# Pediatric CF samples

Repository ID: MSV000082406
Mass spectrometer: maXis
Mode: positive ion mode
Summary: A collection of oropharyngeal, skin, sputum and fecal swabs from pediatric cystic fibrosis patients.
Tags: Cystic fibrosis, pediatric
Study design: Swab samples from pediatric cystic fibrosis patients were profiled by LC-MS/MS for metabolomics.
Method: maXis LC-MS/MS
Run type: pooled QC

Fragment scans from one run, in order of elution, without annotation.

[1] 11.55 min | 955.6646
{"mz_array": [125.1242, 221.1462, 226.9390, 226.9660, 233.1771, 250.1237, 293.1334, 329.2459, 341.0081, 365.1324, 366.1318, 369.2986, 477.0293, 513.3909, 558.4077, 560.5018, 613.5151, 614.5138], "intensity_array": [8, 12, 10, 9, 10, 11, 11, 9, 8, 100, 20, 8, 8, 13, 10, 9, 29, 24]}

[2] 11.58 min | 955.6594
{"mz_array": [149.0922, 151.1074, 175.1299, 216.9247, 226.9496, 290.2020, 333.2774, 365.1333, 366.1392, 366.1897, 371.0296, 407.3714, 482.3569, 613.5093, 614.5118, 639.5189, 815.5274, 952.7197], "intensity_array": [7, 9, 8, 7, 18, 7, 8, 100, 8, 8, 7, 7, 8, 64, 9, 7, 13, 7]}

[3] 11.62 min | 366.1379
{"mz_array": [105.0305, 165.1086, 243.1023, 366.1393], "intensity_array": [100, 26, 39, 92]}

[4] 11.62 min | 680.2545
{"mz_array": [158.9618, 226.9492, 337.1031, 338.1065, 365.1343, 366.1367, 367.1428], "intensity_array": [1, 1, 47, 10, 100, 20, 3]}

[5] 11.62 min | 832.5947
{"mz_array": [133.0835, 145.0466, 158.9600, 226.9576, 249.1134, 291.2209, 293.1355, 297.2016, 307.2623, 308.2563, 337.0992, 439.3432, 513.3901, 514.4034, 557.4195, 558.4177, 692.9410, 832.5939], "intensity_array": [17, 13, 12, 14, 14, 15, 22, 13, 100, 20, 13, 19, 75, 20, 41, 24, 14, 61]}

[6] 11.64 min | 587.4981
{"mz_array": [149.1271, 158.9628, 180.1816, 214.9827, 217.0397, 217.0783, 246.9498, 252.8737, 255.2257, 255.9191, 319.2172, 337.1039, 338.1049, 349.2783, 382.3563, 486.1650, 585.4307, 587.5047], "intensity_array": [6, 7, 10, 7, 7, 5, 5, 6, 5, 7, 9, 16, 7, 6, 5, 5, 6, 100]}

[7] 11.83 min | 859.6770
{"mz_array": [115.0712, 117.0845, 157.1232, 175.1290, 215.1452, 216.9283, 233.1673, 307.2612, 308.2641, 310.2845, 389.2553, 438.2864, 496.3256, 554.3663, 580.4554, 587.5035, 679.4553, 859.6741], "intensity_array": [27, 29, 13, 32, 14, 12, 20, 21, 15, 14, 22, 15, 18, 13, 13, 19, 15, 100]}

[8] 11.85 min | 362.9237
{"mz_array": [53.8962, 90.9725, 105.0290, 106.0320, 131.0379, 158.9553, 163.0023, 163.0711, 243.1043, 361.1734], "intensity_array": [6, 12, 100, 18, 5, 5, 6, 59, 5, 9]}

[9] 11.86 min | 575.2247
{"mz_array": [120.9819, 158.9571, 190.0199, 216.9101, 231.1752, 233.0189, 234.9715, 237.9708, 261.1068, 262.1006, 265.1349, 285.8333, 304.1158, 337.1001, 338.1016, 365.1375, 366.1364, 438.0120], "intensity_array": [7, 6, 10, 7, 9, 7, 9, 8, 33, 6, 9, 6, 6, 100, 28, 57, 30, 6]}

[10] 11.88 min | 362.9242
{"mz_array": [105.0279, 105.0792, 106.0341, 107.0317, 109.0756, 158.9577, 162.1021, 163.0729, 163.1053, 164.0710, 165.0712, 226.9490, 268.2943, 289.1112], "intensity_array": [100, 4, 9, 5, 4, 4, 5, 51, 4, 6, 4, 6, 5, 4]}

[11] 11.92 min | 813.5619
{"mz_array": [89.0523, 117.0877, 157.1171, 175.1296, 177.1079, 249.1091, 307.2608, 335.2852, 513.3885, 514.3956, 557.4159, 580.8603, 747.4747, 810.5696, 811.0864, 811.5906, 811.6747, 813.5667], "intensity_array": [13, 15, 25, 20, 15, 17, 100, 13, 56, 23, 28, 13, 16, 39, 19, 23, 15, 32]}

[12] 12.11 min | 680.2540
{"mz_array": [243.0968, 337.1025, 338.1049, 339.1121, 365.1335, 366.1374, 367.1437], "intensity_array": [1, 41, 9, 1, 100, 20, 2]}

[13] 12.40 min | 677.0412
{"mz_array": [158.9593, 337.1035, 338.1031, 365.1342, 366.1386], "intensity_array": [1, 37, 4, 100, 15]}

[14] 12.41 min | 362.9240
{"mz_array": [105.0281, 106.0357, 106.0668, 107.0336, 163.0725, 227.9470, 243.0976, 269.2973, 353.1609, 361.2225], "intensity_array": [100, 8, 7, 7, 10, 5, 7, 4, 5, 7]}

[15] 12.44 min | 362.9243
{"mz_array": [77.0268, 90.9753, 105.0289, 106.0305, 119.0855, 162.8729, 163.0713, 164.0683, 243.0974, 268.2180, 319.1754, 361.2113], "intensity_array": [10, 7, 100, 7, 9, 6, 51, 6, 7, 6, 7, 6]}

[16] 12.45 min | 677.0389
{"mz_array": [226.9455, 337.1015, 338.1046, 365.1333, 366.1375], "intensity_array": [2, 45, 7, 100, 14]}

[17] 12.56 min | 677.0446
{"mz_array": [163.0732, 226.9496, 243.0935, 337.1031, 338.1071, 339.1036, 365.1336, 366.1373], "intensity_array": [1, 3, 1, 49, 9, 1, 100, 18]}

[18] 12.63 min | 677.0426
{"mz_array": [158.9607, 226.9481, 243.0952, 337.1021, 338.1053, 365.1348, 366.1383, 367.1390], "intensity_array": [1, 1, 1, 37, 5, 100, 10, 2]}

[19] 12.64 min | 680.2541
{"mz_array": [243.0946, 337.1021, 338.1064, 339.1022, 365.1346, 366.1379, 367.1369, 551.3252], "intensity_array": [2, 40, 8, 1, 100, 25, 4, 1]}

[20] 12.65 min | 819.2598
{"mz_array": [115.0720, 117.0863, 157.1189, 175.1293, 186.1217, 215.1426, 233.1729, 291.2132, 302.2077, 389.2448, 438.2827, 447.2931, 505.3377, 621.4052, 737.5057, 795.5395, 796.5592, 817.7152], "intensity_array": [29, 60, 67, 100, 27, 31, 89, 31, 28, 37, 29, 37, 26, 36, 38, 26, 26, 25]}

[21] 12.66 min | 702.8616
{"mz_array": [90.9713, 129.0851, 158.9582, 163.0716, 163.1395, 226.9467, 244.1645, 260.2464, 278.1840, 283.2594, 327.2481, 337.1148, 339.1377, 362.9237, 365.1318, 411.3635, 430.9227, 670.4488], "intensity_array": [12, 6, 20, 12, 6, 46, 9, 6, 7, 7, 6, 6, 8, 11, 100, 7, 10, 7]}

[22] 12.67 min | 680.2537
{"mz_array": [226.9460, 337.1027, 338.1045, 339.1024, 365.1331, 366.1367, 367.1384, 438.7870], "intensity_array": [1, 45, 9, 1, 100, 25, 4, 1]}

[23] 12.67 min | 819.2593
{"mz_array": [115.0716, 117.0863, 157.1198, 175.1305, 215.1403, 233.1729, 244.1632, 302.7119, 305.8687, 367.2725, 447.2942, 467.3039, 505.3361, 563.3760, 679.4564, 737.4858, 795.5333, 817.6948], "intensity_array": [25, 95, 65, 92, 43, 100, 37, 26, 23, 23, 23, 37, 27, 32, 37, 32, 40, 27]}

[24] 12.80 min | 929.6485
{"mz_array": [133.0798, 201.1638, 218.9173, 226.9473, 277.2144, 326.0327, 337.1015, 338.1061, 352.9054, 357.1953, 365.1340, 420.8901, 592.8087, 593.4835, 615.5287, 616.5329, 617.5325, 876.5914], "intensity_array": [7, 9, 12, 21, 7, 7, 100, 44, 14, 9, 12, 8, 9, 8, 59, 58, 17, 10]}

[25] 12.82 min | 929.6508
{"mz_array": [134.1015, 153.1276, 203.1794, 207.1107, 226.9474, 233.1063, 337.1017, 338.1042, 365.1335, 377.8320, 420.8853, 481.4017, 498.9661, 500.9399, 613.5171, 615.5327, 616.5419, 881.6246], "intensity_array": [6, 6, 6, 7, 9, 7, 100, 20, 17, 6, 7, 6, 6, 6, 7, 63, 17, 6]}

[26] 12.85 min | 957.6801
{"mz_array": [99.0768, 145.0914, 149.0930, 227.9548, 266.1928, 284.8942, 333.2797, 365.1368, 366.1351, 367.1408, 492.8992, 511.4135, 512.3797, 615.5305, 616.5325, 643.5862, 915.6284, 954.6910], "intensity_array": [3, 3, 3, 7, 4, 4, 3, 100, 21, 3, 3, 4, 4, 22, 11, 4, 3, 5]}

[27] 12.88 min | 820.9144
{"mz_array": [117.0863, 157.1171, 175.1294, 215.1544, 226.9492, 233.1733, 244.1661, 267.1743, 291.2137, 331.2202, 409.7636, 496.3304, 505.3313, 563.3731, 621.4101, 679.4597, 737.4990, 795.5489], "intensity_array": [41, 33, 100, 24, 86, 53, 19, 25, 25, 19, 30, 30, 25, 43, 26, 33, 23, 25]}

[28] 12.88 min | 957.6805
{"mz_array": [216.9515, 226.9475, 243.9415, 273.0394, 337.1000, 362.9191, 365.1334, 365.3200, 366.1345, 367.0631, 367.1407, 368.0499, 413.2207, 527.4045, 615.5261, 616.5351, 716.9257, 955.7747], "intensity_array": [2, 13, 2, 3, 2, 3, 100, 2, 12, 2, 3, 3, 3, 3, 37, 13, 2, 3]}

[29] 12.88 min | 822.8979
{"mz_array": [99.0752, 101.0935, 115.0729, 117.0872, 157.1201, 175.1296, 197.1089, 226.9511, 244.1635, 351.2243, 380.2501, 438.2798, 447.2925, 496.3236, 679.4600, 795.5386, 796.5412, 822.9044], "intensity_array": [42, 40, 76, 76, 92, 63, 40, 100, 73, 46, 38, 40, 73, 38, 57, 48, 41, 93]}

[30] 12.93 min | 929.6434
{"mz_array": [158.1194, 181.0554, 186.1224, 226.9496, 273.2258, 336.1201, 337.1018, 338.1050, 339.1092, 347.9610, 365.1367, 489.3050, 589.5071, 615.5300, 616.5330, 617.5431, 618.5367, 927.7346], "intensity_array": [2, 2, 2, 2, 2, 3, 100, 13, 3, 2, 10, 2, 5, 56, 37, 9, 2, 4]}

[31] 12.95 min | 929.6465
{"mz_array": [137.1300, 145.0971, 226.9492, 244.0304, 266.0496, 323.2549, 337.0357, 337.1028, 338.1030, 339.1089, 365.1324, 504.9160, 589.5066, 615.5327, 616.5332, 617.5444, 618.5351, 643.8668], "intensity_array": [2, 1, 5, 1, 1, 1, 2, 100, 16, 1, 11, 2, 3, 70, 21, 4, 2, 1]}

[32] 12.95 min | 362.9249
{"mz_array": [90.9744, 105.0277, 105.0632, 106.0286, 107.0353, 158.9587, 163.0711, 164.0777, 213.1162, 298.1077, 361.2304], "intensity_array": [12, 100, 12, 9, 9, 22, 44, 15, 6, 5, 5]}

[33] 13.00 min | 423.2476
{"mz_array": [80.9592, 134.9794, 152.9917, 162.9747, 170.9975, 171.1486, 180.9885, 198.9923, 216.9192, 226.9436, 259.1213], "intensity_array": [14, 30, 57, 7, 8, 6, 100, 6, 7, 7, 8]}

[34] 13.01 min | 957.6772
{"mz_array": [137.1048, 163.0685, 226.9492, 365.1334, 366.1359, 368.1443, 498.9038, 525.3560, 615.5301, 616.5359, 617.5391], "intensity_array": [1, 1, 9, 100, 21, 1, 1, 1, 27, 12, 3]}

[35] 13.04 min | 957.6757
{"mz_array": [117.0707, 158.9589, 175.1286, 216.1636, 226.9486, 312.2849, 365.1330, 366.1381, 367.1376, 409.2552, 615.5300, 616.5342, 617.5292, 618.5335], "intensity_array": [1, 2, 1, 1, 10, 1, 100, 27, 5, 1, 24, 15, 3, 1]}

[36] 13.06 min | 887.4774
{"mz_array": [90.9731, 117.0867, 158.9620, 175.1333, 226.9483, 275.1855, 294.1324, 294.9376, 301.2116, 337.1087, 442.3401, 454.3017, 543.9681, 615.5319, 616.5346, 795.4916, 883.7324, 885.6831], "intensity_array": [9, 10, 21, 7, 100, 8, 7, 11, 8, 11, 8, 8, 7, 20, 12, 7, 10, 11]}

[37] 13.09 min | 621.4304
{"mz_array": [157.0980, 157.1165, 175.1344, 226.9472, 233.1729, 309.1254, 313.7043, 352.8017, 365.1296, 365.2591, 389.2508, 467.8144, 505.3343, 525.3486, 525.8303, 532.3442, 617.5333, 618.5412], "intensity_array": [17, 11, 17, 18, 11, 9, 13, 12, 9, 11, 10, 15, 13, 16, 11, 11, 30, 100]}

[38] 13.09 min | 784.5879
{"mz_array": [80.9735, 104.9951, 146.9765, 149.0621, 175.0954, 184.0702, 188.1007, 232.2009, 293.1451, 333.2750, 337.1158, 397.2682, 445.2412, 597.4933, 615.5240, 617.5346, 723.5104, 780.5585], "intensity_array": [8, 8, 18, 8, 8, 100, 7, 7, 10, 10, 13, 8, 13, 9, 24, 10, 15, 9]}

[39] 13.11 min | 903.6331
{"mz_array": [131.0787, 226.9461, 228.9503, 307.1331, 337.1037, 338.1031, 430.9065, 559.5228, 589.5142, 590.5200, 591.5216, 607.4695, 647.5420, 691.7647, 729.0148, 899.7346, 900.6772, 901.6713], "intensity_array": [3, 3, 3, 3, 100, 16, 3, 4, 48, 16, 5, 3, 3, 3, 3, 4, 4, 6]}

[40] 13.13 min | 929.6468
{"mz_array": [226.9478, 333.2791, 337.1027, 338.1073, 339.1116, 365.1340, 366.1379, 589.5162, 590.5187, 615.5319, 616.5324, 617.5426, 618.5468], "intensity_array": [1, 1, 100, 20, 3, 18, 3, 3, 1, 69, 26, 5, 1]}

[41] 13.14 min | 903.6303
{"mz_array": [146.9804, 226.9530, 243.9398, 337.1022, 338.1065, 430.9032, 589.5143, 590.5181, 591.5312, 607.4556, 615.4853, 616.5307, 838.0298, 899.7530, 899.9540, 900.4665, 901.6614, 901.7584], "intensity_array": [2, 3, 3, 100, 16, 2, 43, 12, 3, 2, 2, 2, 2, 2, 3, 2, 3, 3]}

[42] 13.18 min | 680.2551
{"mz_array": [337.1035, 338.1077, 339.1094, 365.1345, 366.1378, 367.1405], "intensity_array": [45, 9, 1, 100, 25, 3]}

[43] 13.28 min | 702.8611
{"mz_array": [89.0566, 90.9701, 124.0785, 133.0835, 149.0792, 155.0950, 158.9609, 177.1069, 226.9478, 227.9559, 291.1437, 294.9388, 300.8992, 362.9233, 365.1359, 430.9214, 436.8684, 563.5079], "intensity_array": [18, 7, 12, 12, 7, 5, 10, 22, 100, 7, 5, 5, 7, 10, 62, 6, 6, 5]}

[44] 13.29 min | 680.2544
{"mz_array": [133.0811, 337.1024, 338.1086, 365.1342, 366.1371, 367.1419], "intensity_array": [2, 45, 7, 100, 25, 3]}

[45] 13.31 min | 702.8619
{"mz_array": [87.0376, 89.0545, 124.0767, 133.0824, 146.0869, 158.9621, 177.1091, 188.0937, 211.1199, 216.9136, 226.9480, 232.8584, 265.1564, 360.1416, 362.9202, 365.1331, 413.2077, 563.4969], "intensity_array": [8, 14, 15, 32, 8, 8, 38, 7, 7, 9, 59, 7, 7, 7, 7, 100, 7, 13]}

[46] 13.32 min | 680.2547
{"mz_array": [133.0819, 243.0953, 337.1018, 338.1058, 365.1335, 366.1368, 367.1417], "intensity_array": [2, 1, 47, 8, 100, 24, 2]}

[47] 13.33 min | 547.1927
{"mz_array": [80.0508, 89.0562, 90.0585, 133.0844, 164.9166, 169.0807, 199.1197, 220.9366, 233.0762, 234.0780, 259.1118, 288.9291, 337.1019, 338.1050, 448.7393, 483.2886, 520.3054, 523.2726], "intensity_array": [3, 2, 2, 3, 2, 2, 2, 2, 17, 2, 2, 2, 100, 20, 2, 2, 2, 2]}

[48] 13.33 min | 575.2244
{"mz_array": [90.9719, 106.9485, 133.0818, 168.1047, 220.9288, 233.0733, 261.1064, 262.1068, 263.1562, 294.8740, 337.1021, 338.1057, 339.1058, 365.1351, 366.1404, 404.7687, 419.2269, 481.2717], "intensity_array": [4, 4, 7, 5, 5, 4, 44, 9, 4, 6, 100, 18, 6, 98, 19, 4, 5, 4]}

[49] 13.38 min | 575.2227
{"mz_array": [133.0676, 163.0748, 177.1074, 178.1199, 212.9018, 231.0924, 233.0527, 234.0827, 261.1076, 262.1053, 297.2756, 322.2194, 337.1024, 338.1069, 365.1320, 365.9945, 366.1360, 455.0547], "intensity_array": [5, 5, 5, 6, 5, 5, 6, 5, 49, 8, 6, 6, 83, 32, 100, 8, 16, 5]}

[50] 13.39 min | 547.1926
{"mz_array": [233.0756, 233.1102, 238.9179, 278.0763, 285.0680, 337.1023, 337.2249, 338.1052, 339.1172, 352.8783, 358.1857, 376.9417, 399.0792, 400.0723, 416.7167, 417.0809, 420.8669, 437.8895], "intensity_array": [15, 2, 1, 3, 1, 100, 2, 36, 3, 1, 2, 2, 2, 2, 2, 2, 1, 2]}

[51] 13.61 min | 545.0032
{"mz_array": [147.0328, 149.0562, 233.0806, 249.0377, 267.0479, 286.8566, 288.8736, 337.1029, 338.0993, 344.8526, 370.2003, 371.0814, 399.0743, 412.6894, 417.0885, 422.7865, 474.7298, 499.3662], "intensity_array": [5, 12, 5, 4, 8, 5, 4, 100, 7, 5, 4, 7, 28, 4, 12, 5, 4, 4]}

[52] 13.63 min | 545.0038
{"mz_array": [106.0322, 149.0555, 215.0373, 233.0743, 266.9117, 316.8642, 337.1015, 337.2037, 338.1063, 372.0721, 399.0716, 400.0773, 417.0866, 420.7494, 451.8941, 473.0367, 487.1083, 498.7234], "intensity_array": [5, 15, 6, 20, 4, 5, 100, 4, 17, 6, 15, 8, 10, 6, 4, 4, 4, 4]}

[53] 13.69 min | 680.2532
{"mz_array": [243.0933, 337.1024, 338.1068, 339.1051, 365.1337, 366.1361, 367.1376], "intensity_array": [1, 43, 7, 3, 100, 17, 4]}

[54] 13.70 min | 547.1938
{"mz_array": [233.0747, 234.0753, 268.9175, 283.0296, 285.0726, 328.8259, 337.1021, 337.1978, 338.1077, 339.0360, 339.1134, 339.9362, 368.7823, 399.0755, 400.0762, 417.0820, 424.7034, 448.8361], "intensity_array": [17, 5, 5, 4, 4, 4, 100, 5, 22, 4, 4, 4, 4, 4, 9, 6, 4, 5]}

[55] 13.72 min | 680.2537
{"mz_array": [243.1014, 337.1019, 337.1983, 338.1040, 339.1037, 364.9918, 365.1343, 366.1395, 367.1433, 518.0377], "intensity_array": [2, 53, 1, 9, 2, 1, 100, 25, 3, 1]}

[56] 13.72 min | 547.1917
{"mz_array": [108.9565, 113.9577, 131.9693, 133.9676, 149.0561, 215.0619, 222.9369, 233.0752, 262.0222, 337.1011, 338.1055, 339.1071, 365.8095, 371.0773, 399.0758, 431.0606, 448.1493, 498.9419], "intensity_array": [3, 2, 3, 3, 5, 3, 3, 24, 3, 100, 26, 7, 3, 4, 6, 3, 3, 3]}

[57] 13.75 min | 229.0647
{"mz_array": [97.9881, 105.0286, 105.0688, 124.0824, 131.9699, 145.9461, 148.0878, 149.0548, 149.9803, 150.9784, 165.9924, 167.0693, 179.0007, 192.8566, 192.8929, 199.9872, 215.0283, 219.8685], "intensity_array": [8, 100, 7, 11, 20, 8, 9, 34, 7, 7, 7, 8, 14, 7, 9, 7, 18, 8]}

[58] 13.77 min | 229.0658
{"mz_array": [98.9686, 105.0295, 106.0316, 124.0795, 124.9638, 130.9701, 148.0865, 149.0553, 149.9788, 155.0625, 159.9788, 164.9538, 178.9985, 190.1187, 196.9726, 199.0445, 212.9914, 215.0183], "intensity_array": [7, 100, 14, 10, 7, 7, 7, 14, 8, 7, 10, 8, 8, 7, 11, 10, 8, 9]}

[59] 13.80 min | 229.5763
{"mz_array": [105.0289, 110.0297, 113.9596, 124.0813, 131.9717, 136.9167, 147.9756, 149.0552, 153.9836, 155.9669, 181.0306, 186.9869, 196.9448, 197.0082, 204.9455, 208.9665, 214.9853, 215.0204], "intensity_array": [100, 6, 6, 6, 19, 6, 6, 63, 7, 6, 6, 8, 7, 9, 5, 6, 6, 14]}

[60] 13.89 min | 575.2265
{"mz_array": [105.0250, 233.0709, 259.1243, 261.1075, 283.0229, 318.0396, 337.1022, 338.1067, 365.0122, 365.1357, 366.1428, 383.1576, 389.0547, 442.9937, 455.8011, 511.7462, 549.6592, 565.9617], "intensity_array": [5, 6, 6, 34, 10, 6, 81, 23, 6, 100, 18, 6, 5, 6, 5, 6, 5, 6]}

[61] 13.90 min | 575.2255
{"mz_array": [207.0345, 236.1263, 261.1078, 262.1226, 265.1438, 284.0466, 337.1019, 338.1044, 339.1242, 351.9277, 365.1328, 366.1437, 429.1039, 440.9268, 450.6658, 477.6836, 497.0748, 506.2302], "intensity_array": [5, 6, 34, 5, 5, 5, 84, 15, 6, 6, 100, 25, 5, 5, 6, 4, 4, 5]}

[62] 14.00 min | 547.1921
{"mz_array": [106.0330, 233.0749, 233.1132, 233.1475, 238.9959, 261.1051, 308.8374, 315.0746, 327.0037, 337.1020, 338.0657, 338.1072, 339.1272, 393.0423, 410.4930, 459.8810, 465.8479, 468.8782], "intensity_array": [2, 21, 3, 2, 2, 2, 2, 3, 3, 100, 3, 16, 2, 3, 3, 2, 3, 2]}
